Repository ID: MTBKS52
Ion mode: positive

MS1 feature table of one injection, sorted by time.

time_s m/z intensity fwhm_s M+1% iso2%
91 407.003 4.2e1 3 - -
91 175.025 4.2e1 3 - -
91 263.944 3.1e1 5 - -
91 187.106 2.8e1 2 - -
91 364.019 1.2e1 6 - -
91 440.953 7.8e1 4 - -
91 338.072 5.2e1 3 25 -
91 215.006 4.8e1 5 - -
91 406.125 3.2e1 4 - -
91 435.952 2.3e1 5 - -
91 568.101 1.8e1 4 - -
92 248.028 2.7e1 4 - -
92 201.953 2.5e1 8 - -
92 104.110 2.5e1 5 - -
93 104.113 2.3e1 11 - -
93 188.090 1.4e1 5 - -
93 175.109 1.3e1 7 - -
94 115.045 1.5e1 6 - -
94 158.961 2.8e1 5 - -
96 211.959 1.5e1 3 - -
96 143.038 1.2e1 5 - -
97 141.959 4.4e1 3 - -
98 158.964 3.3e1 4 - -
98 129.018 2.2e1 3 - -
98 121.065 1.7e1 5 - -
98 157.008 1.4e1 3 - -
101 292.119 1.4e1 5 - -
101 128.954 2.7e1 15 - -
101 170.081 2.1e1 6 - -
102 145.945 1.5e1 6 - -
102 643.118 1.8e1 5 - -
102 121.066 1.6e1 8 - -
103 158.960 4.0e1 7 - -
103 124.045 2.2e1 3 - -
104 166.060 2.9e1 9 - -
105 129.025 1.3e1 3 - -
105 141.961 5.9e1 12 - -
105 113.964 3.1e1 4 - -
106 186.956 1.4e1 6 - -
107 348.052 3.2e1 3 - -
108 104.113 1.9e1 3 - -
109 130.052 7.9e1 4 - -
109 323.068 5.8e1 4 - -
109 121.073 1.4e1 4 - -
109 245.065 2.0e1 4 - -
109 697.027 1.7e1 4 - -
109 158.001 1.4e1 3 - -
110 816.210 3.0e1 2 - -
110 113.036 5.9e1 4 - -
111 229.148 7.4e1 9 - -
111 205.113 2.0e1 3 - -
112 184.090 1.6e1 3 - -
112 102.025 1.2e1 4 - -
112 666.018 4.7e1 2 - -
112 524.152 3.5e1 4 - -
113 166.057 6.7e1 8 - -
113 355.057 5.4e1 3 - -
113 189.953 3.3e1 4 - -
113 275.551 2.4e1 4 - -
113 148.054 1.7e1 8 - -
113 407.977 6.0e1 3 - -
113 289.962 5.7e1 3 - -
113 130.049 5.5e1 3 - -
113 298.554 2.4e1 4 - -
113 485.076 2.3e1 4 - -
113 124.048 1.6e1 2 - -
114 322.065 2.8e1 3 - -
115 241.146 5.0e1 4 - -
115 169.010 3.7e1 6 - -
115 130.967 2.9e1 4 - -
115 170.046 2.7e1 5 - -
115 186.954 1.3e1 3 - -
116 233.143 2.7e1 4 - -
116 189.117 2.6e1 3 - -
118 133.107 7.9e1 3 - -
118 260.150 4.1e1 3 - -
118 349.047 3.3e1 4 - -
119 241.150 4.7e1 4 - -
119 219.125 2.6e1 3 - -
119 121.069 3.0e1 5 - -
119 311.107 1.7e1 5 - -
120 247.126 2.9e1 7 - -
120 157.996 1.3e1 4 - -
120 241.147 3.9e1 8 - -
120 158.006 1.6e1 5 - -
121 233.143 5.0e1 5 - -
121 780.251 5.1e1 2 - -
121 288.194 1.9e1 4 - -
122 116.074 3.4e1 5 - -
122 258.139 2.8e1 5 - -
122 516.197 1.7e1 4 - -
123 447.178 3.2e1 4 32 -
123 385.225 2.7e1 4 - -
125 239.095 2.3e1 3 - -
125 186.953 1.7e1 4 - -
126 158.000 1.9e1 4 - -
126 158.961 5.2e1 14 - -
126 261.130 4.3e1 3 - -
127 141.961 5.6e1 16 - -
127 117.936 1.2e1 3 - -
130 203.132 3.3e1 3 - -
131 478.084 2.7e1 4 - -
131 123.047 1.3e1 8 - -
131 203.075 2.7e1 3 - -
132 568.098 5.0e1 3 24 -
134 158.008 3.0e1 4 - -
134 114.975 1.7e1 6 - -
134 128.953 3.9e1 21 - -
134 269.104 3.5e1 3 - -
134 268.098 1.6e1 4 - -
135 307.047 2.2e1 4 - -
135 132.106 1.8e1 7 - -
135 102.015 1.4e1 4 - -
136 335.113 3.8e1 3 - -
136 351.080 3.0e1 4 - -
136 111.024 1.9e1 4 - -
137 181.063 2.8e1 3 - -
137 239.096 2.4e1 3 - -
138 538.090 7.1e1 3 - -
138 120.082 1.5e1 7 - -
139 189.120 6.8e1 4 - -
140 130.012 1.4e1 6 - -
141 286.125 4.7e1 6 - -
142 271.063 5.6e1 4 - -
142 162.025 2.4e1 6 - -
143 158.962 6.9e1 25 - -
143 179.044 4.1e1 5 - -
143 217.152 7.1e1 3 - -
143 215.135 2.6e1 4 - -
143 304.132 1.7e1 4 - -
144 130.008 1.4e1 6 - -
144 114.974 1.2e1 6 - -
144 113.968 5.7e1 23 - -
144 535.092 2.0e1 3 - -
145 321.074 4.9e1 4 - -
146 375.181 1.6e1 3 - -
147 187.055 3.2e1 3 - -
147 158.001 2.9e1 18 - -
148 128.955 3.8e1 8 - -
148 417.200 1.8e1 4 - -
149 215.133 2.3e1 6 - -
150 116.073 3.2e1 3 - -
153 149.060 7.7e1 3 - -
153 103.058 6.8e1 3 - -
153 107.053 3.3e1 3 - -
153 120.405 2.6e1 2 - -
153 120.350 1.6e1 2 - -
153 338.083 3.9e1 4 - -
155 745.307 4.9e1 5 - -
156 434.129 6.6e1 5 - -
156 114.969 1.5e1 6 - -
156 158.964 6.8e1 5 - -
156 141.959 3.7e1 3 - -
157 368.073 7.2e1 4 - -
157 111.025 1.6e1 5 - -
157 295.116 3.7e1 3 - -
158 102.019 1.3e1 10 - -
158 317.168 3.4e1 4 - -
159 369.978 5.2e1 4 - -
159 370.985 2.8e1 4 - -
159 102.013 1.3e1 6 - -
159 261.033 5.3e1 2 - -
159 157.134 1.2e1 3 - -
160 141.964 4.1e1 4 - -
160 137.022 1.5e1 4 - -
160 165.052 2.4e1 3 - -
160 123.047 2.1e1 3 - -
161 441.125 1.5e1 3 - -
162 221.118 5.8e1 3 - -
162 222.117 1.2e1 3 - -
163 422.128 3.9e1 4 - -
163 516.188 1.6e1 2 - -
163 141.960 3.4e1 5 - -
164 173.128 3.7e1 3 - -
164 120.080 1.7e1 3 - -
164 331.186 2.3e1 3 - -
165 130.969 5.5e1 68 - -
165 112.080 1.6e1 5 - -
166 177.054 1.2e1 4 - -
166 185.125 2.3e1 3 - -
167 128.952 4.0e1 15 - -
167 516.194 3.7e1 4 - -
167 111.023 2.3e1 6 - -
169 102.015 1.4e1 7 - -
170 141.962 3.5e1 7 - -
171 114.976 1.3e1 5 - -
171 132.105 4.1e1 4 - -
172 189.124 4.4e1 3 - -
172 158.003 3.6e1 23 - -
172 111.023 2.4e1 16 - -
175 344.156 1.7e1 3 - -
176 342.194 7.8e1 4 - -
176 243.124 4.9e1 3 - -
176 135.099 4.1e1 4 - -
176 328.183 1.8e1 2 - -
176 350.047 3.8e1 2 - -
176 229.144 3.3e1 5 - -
178 113.967 5.6e1 42 - -
179 235.055 1.9e1 5 - -
179 358.170 1.7e1 6 - -
